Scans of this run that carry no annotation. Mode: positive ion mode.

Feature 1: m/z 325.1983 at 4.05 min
97.0654	52
107.0808	52
111.0849	58
113.0599	62
137.0945	81
141.0509	52
157.0833	53
168.1397	64
175.0771	59
179.1062	58
183.1060	100
189.0844	59
231.1181	54
247.1667	52
265.1376	52
279.1053	54
285.2839	77
291.1866	63
309.1640	77
316.1358	53
323.1196	53
325.1997	85

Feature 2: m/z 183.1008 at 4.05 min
83.0874	28
97.9921	26
99.0458	28
107.0849	40
113.0620	34
117.9804	25
123.1183	28
126.0561	25
133.0405	32
137.1016	27
141.9594	82
142.9572	29
151.9704	28
156.1354	30
163.0515	39
165.0886	46
165.1243	29
166.1350	27
167.0407	33
169.0354	30
173.0130	26
183.1014	100

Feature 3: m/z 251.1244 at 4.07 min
93.0688	27
155.1012	24
173.0470	23
173.1308	25
189.0963	23
191.1165	33
193.0865	27
194.0906	33
203.0805	22
203.1055	29
204.1495	25
205.0594	27
207.0971	34
214.1103	23
215.1442	22
229.0739	31
233.1929	22
234.1593	49
235.1308	23
235.1662	29
238.0632	29
251.1210	100

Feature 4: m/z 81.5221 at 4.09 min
79.0175	100

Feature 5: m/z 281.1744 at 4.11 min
116.9676	31
125.0981	47
139.0831	44
149.0935	30
151.1088	36
175.0743	35
177.0897	32
178.0964	56
179.1060	29
181.0963	37
198.0964	47
199.0685	31
232.0951	41
241.0137	30
244.0788	37
249.1049	32
257.0821	37
260.1115	36
261.1450	30
263.1642	34
275.1254	34
281.1717	100

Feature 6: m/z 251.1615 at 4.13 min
95.0488	23
123.0807	15
127.1096	17
138.0955	19
141.0902	17
141.1327	15
154.9997	16
155.1086	17
167.1435	15
167.1769	19
172.1302	15
173.1268	21
180.0892	18
186.0551	17
191.0752	22
191.1247	18
191.1467	24
227.9915	24
231.0938	19
233.1559	19
235.1734	15
251.1591	100

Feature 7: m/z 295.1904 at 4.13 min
99.0458	54
115.0663	47
125.0587	100
135.0822	45
137.0975	45
143.0522	47
143.1093	44
149.0962	52
161.1203	44
162.1338	46
196.0453	45
200.0937	44
209.1140	65
225.0891	50
229.0682	50
254.1442	45
261.1516	45
276.0958	50
277.1958	51
278.1941	45
293.1707	74
295.1914	92

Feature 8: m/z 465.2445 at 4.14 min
123.0432	20
139.1136	21
141.0935	21
145.1091	24
167.0689	33
171.1353	23
202.1038	25
203.0800	22
209.0888	24
233.1072	21
249.1199	26
265.1451	26
267.1483	27
268.1858	21
329.1329	23
366.1835	21
385.1628	26
431.1930	32
463.2338	82
463.2431	28
463.2603	60
465.2416	100

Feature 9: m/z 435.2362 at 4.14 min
123.0807	19
133.0657	18
149.1055	20
190.0872	20
202.1151	18
205.1192	19
206.0741	18
223.1160	18
225.1090	30
295.1909	18
306.1872	18
345.1712	18
351.1023	20
356.2054	21
362.1659	25
377.2216	23
387.1826	19
399.2007	28
417.2132	19
433.2139	34
433.2592	28
435.2351	100

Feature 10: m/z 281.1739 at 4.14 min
93.0688	65
107.0849	62
134.0720	84
135.0822	89
141.0572	95
163.1530	63
165.0630	67
183.1008	78
184.0781	79
205.0850	88
217.1551	68
219.1223	63
221.1171	79
239.1134	70
246.8260	81
259.0163	83
263.1698	67
265.1537	68
267.1970	67
270.1133	67
272.1429	100
281.1779	67

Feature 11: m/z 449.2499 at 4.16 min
123.0455	10
133.1024	11
135.0799	11
169.0870	11
175.1122	10
184.0835	12
204.1665	12
221.1191	12
238.1185	13
243.0924	12
249.1435	17
251.1272	13
267.1548	14
279.1023	11
335.1810	15
351.1844	11
393.2388	12
394.2426	10
431.2829	14
433.2567	10
447.2363	32
449.2497	100

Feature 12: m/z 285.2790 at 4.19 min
85.0652	31
102.0899	29
147.1181	29
151.1163	27
153.0949	35
167.1049	30
170.0837	27
187.0244	30
188.9979	28
209.1189	31
219.1753	36
225.1667	31
227.1249	48
233.1534	27
235.0789	36
245.1548	30
251.2117	29
264.0897	46
265.1148	38
267.1320	34
268.1891	30
285.2765	100

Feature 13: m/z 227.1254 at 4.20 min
107.0874	8
109.0999	8
112.9839	8
127.0469	11
127.0693	8
143.9978	8
149.1312	8
161.0447	9
163.0109	9
180.0119	8
180.1488	9
183.1435	8
191.0643	9
193.1222	10
194.0464	9
194.0907	8
205.0994	17
207.0800	8
209.1535	15
213.0964	8
225.1131	9
227.1256	100

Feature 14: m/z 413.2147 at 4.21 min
108.0912	24
110.0991	26
123.0499	27
149.0955	30
159.1150	29
165.0912	36
167.0409	22
183.0977	26
183.1384	22
195.1418	22
271.1797	23
307.1483	23
311.6978	23
344.2118	23
368.7332	23
377.1961	28
390.8097	23
395.6981	22
405.1500	23
411.1638	29
411.2312	29
413.2115	100

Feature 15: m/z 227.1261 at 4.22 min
109.0648	13
109.1063	12
121.0666	12
123.0367	16
123.0830	19
123.1161	14
127.1119	11
129.0535	16
133.1002	15
139.1079	13
149.1288	13
163.1455	11
166.1350	13
167.0690	12
169.0509	12
180.0919	11
181.1152	12
184.0971	17
192.0797	16
192.1430	12
206.0856	11
227.1264	100

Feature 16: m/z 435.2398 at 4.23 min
136.0869	18
143.1022	21
165.0912	16
179.0716	26
223.0970	29
231.1212	17
235.0973	17
251.1306	16
253.0996	16
258.2108	18
287.1583	19
293.1453	17
300.0749	16
321.1628	22
333.6713	16
356.4120	18
377.2388	26
393.1121	17
394.1889	16
433.2149	31
433.2518	35
435.2395	100

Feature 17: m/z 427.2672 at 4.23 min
99.0438	23
107.0849	23
109.0682	28
117.0688	22
125.0960	32
159.1180	21
166.0582	20
178.0568	21
183.1019	20
191.1069	20
208.1800	22
232.0893	20
239.1166	20
241.1961	20
257.1194	20
317.1440	24
384.9250	22
410.2510	20
425.1380	30
425.2105	37
425.2916	28
427.2660	100

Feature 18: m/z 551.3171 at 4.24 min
105.0702	26
184.0774	26
189.1265	25
210.1235	25
233.1293	26
239.0920	29
279.1168	23
293.1609	25
295.1894	23
301.0710	24
310.0609	23
321.9236	26
335.1772	27
337.1958	24
393.0924	25
419.1704	27
423.2300	26
433.1811	25
536.3644	32
548.2994	31
549.2956	70
551.3166	100

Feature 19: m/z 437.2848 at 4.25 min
107.0880	9
114.0932	13
125.0981	18
151.0771	9
169.0973	9
202.1136	11
215.1507	9
243.1434	10
250.1069	11
263.0891	10
267.0930	13
278.1476	10
290.1303	11
314.1558	10
369.1338	10
377.2262	9
418.2649	10
419.2755	13
421.1383	10
435.2340	52
435.2693	93
437.2847	100

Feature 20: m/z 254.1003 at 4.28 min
81.0720	24
82.0271	30
101.0641	23
134.0444	24
136.1146	19
139.0901	23
163.0768	22
172.0964	100
184.0699	19
186.1119	19
207.2114	20
209.1053	20
209.1562	20
215.0887	22
223.2169	23
224.1089	20
231.0907	19
233.1382	24
236.1254	20
246.0956	22
247.1290	22
254.1010	64

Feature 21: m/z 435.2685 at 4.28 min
101.0601	13
123.1116	12
132.0860	16
151.0845	13
171.1197	14
172.1097	13
181.0495	13
225.0443	12
227.0020	13
231.1210	15
247.1571	12
267.1287	14
282.1705	13
307.1863	16
351.6873	17
377.2269	15
389.1996	12
401.2178	23
412.1865	12
433.2096	28
433.2612	48
435.2703	100

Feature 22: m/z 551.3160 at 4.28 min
122.0946	24
127.0781	25
153.0973	26
217.1667	26
222.0660	24
223.0210	24
224.0910	24
271.1696	25
286.0945	24
309.2001	26
321.1284	27
333.2028	23
347.1721	26
369.1987	26
413.2810	24
445.2126	24
532.2869	31
536.3409	27
548.3394	32
549.2629	30
549.3071	71
551.3160	100

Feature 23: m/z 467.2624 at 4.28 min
88.0763	20
151.1040	22
183.1080	24
193.1279	22
199.0686	19
209.0441	23
211.1765	20
213.1049	21
227.1278	29
241.1033	19
251.1281	51
251.1612	26
267.1591	25
275.1617	23
293.1358	19
308.1592	28
321.1427	22
333.2064	22
367.1083	24
464.1946	23
465.2495	27
467.2591	100

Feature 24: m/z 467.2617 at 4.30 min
94.0668	21
95.0506	17
99.0418	28
123.0422	23
125.0650	18
129.0557	18
131.0689	18
180.1105	17
183.1003	17
193.1196	18
211.0061	18
217.1023	18
229.1336	17
237.1530	18
247.1738	18
251.1231	42
263.1020	19
283.1364	17
405.1936	17
413.2083	17
465.2433	63
467.2618	100

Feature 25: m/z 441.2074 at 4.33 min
139.1137	14
144.1034	15
154.1248	23
185.1180	13
191.0340	12
193.0506	13
195.1001	12
199.0974	14
207.1390	13
222.1194	14
230.1640	13
245.1393	14
275.1321	13
277.1506	14
372.6869	13
416.1881	13
421.2159	16
423.1644	15
425.3065	18
428.1190	12
439.2202	29
441.2081	100

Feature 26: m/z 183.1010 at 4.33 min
93.0745	23
97.9724	27
113.9626	24
121.0994	20
121.8839	13
125.0604	17
137.0975	21
141.0855	30
141.9606	41
142.0648	35
155.0690	22
156.1354	18
157.1206	23
165.0947	44
166.0914	25
183.0992	100

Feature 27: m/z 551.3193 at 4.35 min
137.0254	23
184.0699	32
188.1053	24
232.1831	28
272.0884	24
276.1653	23
281.0964	24
337.2103	26
351.2006	33
352.1873	23
353.2311	23
365.1875	33
377.2448	29
380.1425	24
391.1672	23
436.2524	25
442.3107	23
481.3199	24
501.3113	23
533.3206	35
549.3003	100
551.3181	74

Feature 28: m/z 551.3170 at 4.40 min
104.1085	15
123.0432	32
125.0937	13
126.0606	13
153.0949	13
167.1041	20
173.1333	13
175.1086	17
184.0736	30
185.1369	13
189.1018	15
227.1129	14
263.1730	15
265.1440	19
289.1357	17
292.1381	14
326.2252	14
533.3004	18
534.3230	17
535.3011	15
549.3091	39
551.3149	100

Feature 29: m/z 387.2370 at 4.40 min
111.0816	64
123.0675	48
131.0826	47
141.0926	48
151.1192	45
153.0939	49
153.1195	45
154.0927	54
174.0605	53
184.1320	56
210.0888	51
227.1267	71
237.1684	48
265.1699	47
268.1402	54
281.1763	46
299.1491	100
337.1847	49
345.2266	51
347.0908	49
369.2235	52
387.2344	96

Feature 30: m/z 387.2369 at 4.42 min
94.0745	30
99.0418	32
103.0382	31
109.0648	30
123.1161	28
125.0604	30
143.1022	30
155.0740	34
169.0896	33
171.1042	34
189.0854	37
191.0698	28
209.1218	46
266.0901	34
275.1619	29
285.1405	31
351.2526	55
367.1619	32
367.2518	30
380.1735	29
385.2870	49
387.2411	100

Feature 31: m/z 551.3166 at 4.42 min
138.0956	13
145.1068	14
161.0926	14
165.0912	12
173.0923	12
184.0750	19
195.0307	13
207.0978	22
216.1427	12
247.1354	12
265.1801	14
289.1572	16
328.0663	12
351.1886	14
363.1447	12
430.2483	12
435.2384	13
435.2742	16
478.3630	16
535.3191	12
549.3053	45
551.3131	100

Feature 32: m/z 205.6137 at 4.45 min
85.0670	29
87.0439	54
99.0833	26
106.0382	29
118.0365	30
126.0516	28
134.0535	35
136.0668	33
137.0485	31
140.0672	29
145.0780	41
149.0946	29
158.0614	37
160.0621	27
165.1001	40
165.1438	49
170.0914	28
176.0911	56
185.1017	59
194.1074	100
198.8190	31
203.1139	52

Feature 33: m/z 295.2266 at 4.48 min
99.0458	53
99.0820	100
109.0710	87
147.1205	81
151.1135	53
161.1304	42
165.0937	45
189.1268	44
190.1366	42
192.1815	47
195.1308	52
199.1248	49
206.0370	57
235.0454	43
249.0768	42
267.1646	48
276.1421	47
277.1844	48
278.2196	86
287.1414	43
289.1459	43
295.2300	67

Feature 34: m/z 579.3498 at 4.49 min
121.0659	32
135.1145	19
165.0963	17
179.0742	19
207.1009	21
211.0928	19
225.1130	18
238.1798	17
254.1411	20
265.1371	19
269.0688	18
378.1450	32
400.6685	22
435.2481	19
500.3103	21
543.1999	18
563.3677	28
576.2465	17
576.3267	20
577.2443	18
577.3309	45
579.3547	100

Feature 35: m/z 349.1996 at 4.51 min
123.0543	27
131.0849	25
135.0822	47
137.0999	27
141.0927	25
149.1409	31
151.0919	45
155.1483	25
159.0754	27
176.0728	26
185.0478	30
197.0962	26
223.0627	27
233.1201	25
260.1599	25
267.0801	29
274.1340	25
290.1881	34
320.1533	29
331.1956	26
333.0877	26
349.2021	100

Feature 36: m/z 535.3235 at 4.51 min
155.1037	14
165.1321	14
173.1360	16
208.1255	14
214.1308	13
229.1578	13
235.0942	12
293.1350	16
338.3409	28
342.1641	13
351.2050	13
352.2097	13
356.3495	21
374.3640	41
405.6662	13
419.2491	17
459.4698	15
478.2775	14
517.3060	17
519.3426	16
533.3035	43
535.3272	100

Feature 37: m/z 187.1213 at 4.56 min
123.0763	19
124.9937	22
128.1044	20
139.0199	35
145.1068	8
147.0795	37
150.0234	30
161.0976	27
163.1162	49
165.0196	21
165.9756	29
167.9721	34
169.0793	20
169.1258	36
175.1296	17
175.9488	13
187.1207	100

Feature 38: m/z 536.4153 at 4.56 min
95.0489	18
110.0677	19
125.0937	18
143.1045	18
175.1112	18
177.1189	25
233.2324	19
247.1309	21
251.1290	32
267.1135	19
296.2131	18
339.1772	20
349.2035	24
351.1731	18
374.3546	44
419.2346	33
515.2679	20
517.3063	18
533.3107	26
534.2713	21
534.3134	20
536.4130	100

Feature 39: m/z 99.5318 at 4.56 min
81.0703	68
87.0069	100

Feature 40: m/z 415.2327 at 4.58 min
97.1012	25
111.0837	24
123.0807	23
125.0959	17
128.0774	17
137.1347	15
155.1083	13
165.1294	14
171.1035	23
179.1114	20
199.1499	14
209.1246	26
227.1283	43
251.1486	16
255.1879	16
305.1729	14
312.1505	16
352.2020	16
360.2615	16
371.9886	14
379.2552	14
415.2274	100

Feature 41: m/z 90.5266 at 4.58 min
79.0212	100
81.5184	63
88.0231	48
88.5228	44

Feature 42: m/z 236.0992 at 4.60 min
83.0893	27
97.1007	23
101.0302	27
125.0995	23
137.0952	21
142.1241	33
149.1117	26
176.0807	13
176.1071	14
177.0820	18
177.1322	19
189.1073	24
195.0831	21
204.9911	34
209.0520	46
209.1966	25
213.0412	18
219.1076	24
224.1209	25
227.0591	37
227.1309	24
236.0971	100

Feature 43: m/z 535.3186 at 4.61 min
120.9988	11
143.1141	10
153.0875	13
159.0829	10
190.0653	10
229.1126	10
235.0851	12
249.1427	11
285.1909	10
327.1667	11
356.3465	11
364.2460	10
370.2080	10
377.2101	10
391.1751	13
417.2184	16
455.1419	10
463.1418	10
475.2766	14
519.3279	17
533.3036	49
535.3207	100

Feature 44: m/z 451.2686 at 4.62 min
125.0973	26
143.1145	20
166.1017	20
171.1008	23
172.1058	31
183.1049	24
193.1259	22
207.0994	33
211.0611	28
227.1304	41
233.1141	21
245.1418	50
259.1380	23
273.1803	27
372.2496	20
397.2271	30
415.2321	64
416.2343	39
424.2203	20
433.2503	37
449.2501	100
451.2620	52

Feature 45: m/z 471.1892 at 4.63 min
139.0809	23
143.1046	19
151.0772	21
165.0912	19
173.1281	26
191.1138	22
207.0971	19
209.0500	19
210.0544	20
211.1304	23
213.1206	19
227.0588	32
227.1310	31
245.0698	24
248.1334	22
259.0996	24
264.1609	19
276.1620	19
313.1666	21
453.2647	25
456.3346	19
471.1929	100

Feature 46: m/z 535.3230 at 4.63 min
107.0890	21
159.0804	13
217.0702	12
221.1251	13
223.0656	15
262.1164	13
285.1842	14
319.1441	13
338.3418	13
339.1956	13
347.2280	13
363.2034	14
389.2038	14
410.2195	13
437.2471	19
454.1882	13
475.2656	15
517.3100	14
518.3328	15
533.2697	28
533.3058	60
535.3252	100

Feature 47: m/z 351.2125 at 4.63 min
87.0440	35
131.0872	34
135.0799	32
137.0952	36
151.0968	32
181.0296	34
215.1443	52
235.1383	41
239.1350	43
246.0834	37
258.1884	36
264.1092	34
269.1146	41
291.1496	36
292.1284	42
296.1003	36
302.2069	34
307.1064	43
311.1961	36
333.2001	35
341.7192	37
349.2015	100

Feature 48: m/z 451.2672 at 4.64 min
139.0761	19
145.0995	28
165.0895	22
166.1041	19
171.0971	27
172.1082	20
227.1266	50
239.0580	30
245.1400	68
246.1410	24
278.1874	24
330.1471	23
379.2216	23
385.2291	25
389.1997	22
393.2419	28
415.2325	55
416.2451	20
433.2591	64
449.2473	100
449.2878	25
451.2632	82

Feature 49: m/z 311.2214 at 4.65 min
95.0856	94
99.0774	96
107.0910	52
109.0647	56
123.0785	87
142.0719	79
154.0951	52
155.0467	58
177.0977	58
179.1832	50
182.0795	66
195.1111	52
207.1361	89
226.1073	100
236.7705	55
246.1924	55
247.1603	49
251.1518	88
270.1002	54
282.1405	56
293.2094	93
311.2185	75

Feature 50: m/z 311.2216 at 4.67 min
125.0959	40
139.0785	44
145.1011	38
171.1071	40
175.1164	42
179.1380	44
181.1659	38
193.0920	41
199.0798	39
211.1650	38
233.1868	58
237.1714	41
271.1467	58
272.1067	40
276.1222	42
280.1405	42
290.1795	47
291.1834	44
293.2114	99
294.2159	55
309.2630	42
311.2242	100

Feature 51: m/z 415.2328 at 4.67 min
116.1092	46
125.0714	39
165.1268	46
166.1016	42
171.1197	52
175.1164	44
185.1315	44
189.0525	44
192.0988	39
202.1094	49
249.0579	39
277.1340	42
285.1001	40
293.0872	40
311.1510	44
327.1594	46
332.1875	50
369.2010	46
387.2060	39
395.2306	41
397.2218	40
415.2294	100

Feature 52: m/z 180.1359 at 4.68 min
95.0508	86
97.0771	56
121.0994	62
123.0465	55
135.1168	57
136.0798	92
138.1329	25
139.9648	64
140.8966	100
158.9900	43

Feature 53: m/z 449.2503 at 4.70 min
109.1084	19
133.0632	41
134.0716	31
139.0340	20
154.0853	18
183.1165	29
191.0711	18
194.1239	19
208.1168	19
233.1231	19
235.0485	21
261.1581	39
273.1145	18
275.1058	21
289.1696	19
346.1471	21
393.2275	25
405.2603	18
429.1850	30
430.1823	18
447.1968	21
449.2485	100

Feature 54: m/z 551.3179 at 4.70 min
110.0302	18
125.0026	18
133.0520	20
167.0895	21
184.0712	26
189.0553	19
203.1424	25
207.1372	18
219.1400	18
243.0845	23
251.1267	26
257.1162	26
267.1568	21
309.1653	25
381.2327	19
436.2399	22
517.3273	26
530.2628	23
533.5410	21
549.2974	87
549.3489	44
551.3149	100

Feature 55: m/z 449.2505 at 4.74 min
97.0693	29
123.0763	31
125.0603	20
133.0668	36
188.1597	25
193.1212	29
227.1458	50
230.1337	25
249.1437	27
254.1093	23
291.1504	20
343.1832	20
351.2086	23
415.2272	24
422.3058	20
424.2486	21
426.1671	22
429.1889	20
447.2379	46
447.3250	25
447.6909	22
449.2519	100

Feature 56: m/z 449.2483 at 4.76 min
111.0481	21
133.0623	34
139.0550	22
147.1194	23
157.0918	21
175.1086	23
237.0980	21
249.1497	20
260.1310	22
276.2049	27
279.1831	20
339.1881	21
345.1749	21
351.2216	35
391.2419	27
403.2921	22
422.2611	22
429.2441	21
433.2484	22
447.2357	43
447.2727	58
449.2507	100

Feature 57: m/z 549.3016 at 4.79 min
143.0665	15
161.1001	15
194.0878	16
237.1561	14
239.1277	16
243.1264	15
253.0639	18
257.1512	16
262.1516	14
268.1630	15
307.1481	16
309.1665	15
333.2120	16
335.2236	23
349.1977	19
408.2327	15
491.2658	18
493.2712	15
514.2710	15
547.2791	35
547.3566	60
549.3008	100

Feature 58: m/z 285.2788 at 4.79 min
85.1000	62
86.0969	46
100.0772	57
104.0720	57
109.1042	46
129.0580	62
133.0680	49
137.8434	53
150.0965	52
191.0862	63
192.9954	46
195.1889	56
196.0648	50
215.0480	53
224.1030	47
224.1655	49
237.0918	47
237.2235	60
239.1995	47
249.1929	47
267.0475	49
285.2788	100

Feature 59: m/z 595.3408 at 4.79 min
85.0267	35
131.0872	33
139.0761	35
152.0831	38
163.1098	63
165.0890	50
167.1126	35
199.0967	36
209.1534	34
251.1266	33
325.1740	34
349.1944	48
413.2326	38
414.3164	38
511.2974	34
523.3362	34
537.2438	34
542.3152	35
549.3497	35
576.3657	34
593.3313	100
595.3454	53

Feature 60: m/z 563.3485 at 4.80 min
179.0662	16
183.0815	16
225.1548	16
261.1483	20
265.1388	24
275.1486	18
295.1534	17
307.1466	24
335.1786	21
365.0849	16
377.2370	18
378.2725	17
402.1940	16
426.2657	20
441.2868	27
475.3068	20
486.0987	16
490.2803	16
560.2971	16
560.3354	32
561.3393	54
563.3516	100

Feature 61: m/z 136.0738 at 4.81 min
134.9389	18
135.0474	21
136.0749	100
136.1981	5

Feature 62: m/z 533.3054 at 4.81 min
85.0633	17
101.0601	17
109.0668	18
158.0839	16
217.1755	16
245.1485	20
249.0924	16
265.1374	27
291.6866	18
309.1651	22
333.2051	34
406.7156	18
417.2234	19
430.6852	18
475.2579	17
477.2618	19
486.7518	18
515.2794	19
516.2933	32
531.2863	35
531.3442	32
533.3066	100

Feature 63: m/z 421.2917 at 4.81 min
99.0477	29
119.0842	23
124.1150	25
130.1261	24
163.1098	24
167.1074	23
169.1231	23
177.0659	24
178.1309	27
223.0981	35
228.1498	26
275.1419	28
281.1633	23
285.1657	23
287.0772	24
291.1640	26
340.2396	29
361.2295	24
403.2765	43
411.2386	24
419.2449	55
421.2910	100

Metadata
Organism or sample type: Homo sapiens
MS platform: maXis
Preparation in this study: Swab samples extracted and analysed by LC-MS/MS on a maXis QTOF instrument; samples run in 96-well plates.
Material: skin of right hand
Project: Amazon skin and environmental samples
Repository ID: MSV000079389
